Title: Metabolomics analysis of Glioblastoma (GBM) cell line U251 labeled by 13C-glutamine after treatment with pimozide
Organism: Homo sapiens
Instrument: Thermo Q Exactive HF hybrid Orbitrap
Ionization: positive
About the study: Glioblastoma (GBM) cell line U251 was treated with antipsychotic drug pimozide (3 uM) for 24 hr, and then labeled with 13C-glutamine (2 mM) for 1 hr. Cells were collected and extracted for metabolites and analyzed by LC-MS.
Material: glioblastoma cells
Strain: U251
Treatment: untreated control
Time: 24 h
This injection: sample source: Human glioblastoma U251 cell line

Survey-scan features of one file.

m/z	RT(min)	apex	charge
247.166	22.11	2.7e6	1
136.112	22.11	2.6e6	1
125.071	22.11	2.6e6	1
130.159	22.11	2.5e6	1
430.912	22.11	2.5e6	-
178.122	22.11	1.8e6	-
108.081	22.11	1.7e6	-
218.919	22.11	1.6e6	-
171.149	22.11	1.5e6	1
123.964	22.11	1.5e6	-
123.080	22.11	1.4e6	-
352.896	22.11	1.3e6	-
82.945	22.11	1.2e6	-
162.907	22.11	1.2e6	-
420.884	22.11	1.2e6	-
90.976	22.12	2.5e7	1
226.951	22.12	2.0e7	1
158.964	22.12	7.5e6	-
118.086	22.12	5.5e6	1
173.078	22.12	4.7e6	1
64.016	22.12	4.2e6	-
362.925	22.12	3.6e6	-
320.188	22.12	3.5e6	1
294.938	22.12	3.3e6	-
217.104	22.12	3.1e6	1
240.967	22.12	2.9e6	-
160.598	22.12	2.0e6	2
104.992	22.12	1.6e6	-
224.128	22.12	1.6e6	1
376.941	22.12	1.4e6	-
172.979	22.12	1.4e6	-
60.056	22.12	1.3e6	-
444.928	22.12	1.2e6	-
252.923	22.12	3.3e6	-
320.909	22.12	2.6e6	1
306.894	22.12	2.3e6	1
266.938	22.12	1.9e6	-
238.907	22.12	1.6e6	-
84.081	22.12	1.4e6	-
254.918	22.12	1.2e6	-
388.897	22.12	1.2e6	1
139.988	22.12	1.5e7	-
141.983	22.12	5.7e6	1
207.017	22.12	1.8e6	-
111.020	22.12	4.8e7	-
199.001	22.12	2.8e7	1
112.018	22.12	1.9e7	-
184.985	22.12	1.6e7	1
165.991	22.12	4.1e6	1
111.522	22.12	3.7e6	-
90.507	22.12	3.5e6	-
113.016	22.12	2.7e6	-
120.025	22.12	2.6e6	-
140.996	22.12	2.5e6	-
112.520	22.12	1.8e6	-
223.988	22.12	1.7e6	-
202.994	22.12	1.7e6	-
91.505	22.12	1.4e6	-
184.001	22.12	1.4e6	-
121.023	22.12	1.1e6	-
99.512	22.12	5.4e7	-
100.510	22.12	2.1e7	-
108.517	22.12	1.8e7	1
115.964	22.12	1.7e7	1
157.974	22.12	1.6e7	1
98.961	22.12	7.6e6	1
109.515	22.12	7.5e6	-
116.972	22.12	6.5e6	-
175.985	22.12	5.3e6	1
100.014	22.12	3.2e6	-
101.509	22.12	3.0e6	-
143.959	22.12	2.8e6	-
98.013	22.12	2.7e6	-
118.967	22.12	2.6e6	-
138.980	22.12	2.2e6	-
100.011	22.12	1.5e6	-
161.968	22.12	1.4e6	-
133.974	22.12	1.4e6	-
78.999	22.12	1.2e6	-
88.004	22.13	2.5e6	-
97.009	22.13	1.4e6	-
61.028	22.13	1.3e6	-
144.982	22.48	2.6e6	-
146.980	22.48	1.2e6	-
197.000	22.58	5.4e6	1
155.974	22.63	1.2e7	-
98.512	22.63	4.9e6	-
173.984	22.63	4.1e6	-
141.958	22.76	4.1e6	-
113.963	22.76	3.2e6	-
214.987	22.76	1.7e6	-
182.985	22.76	3.8e6	1
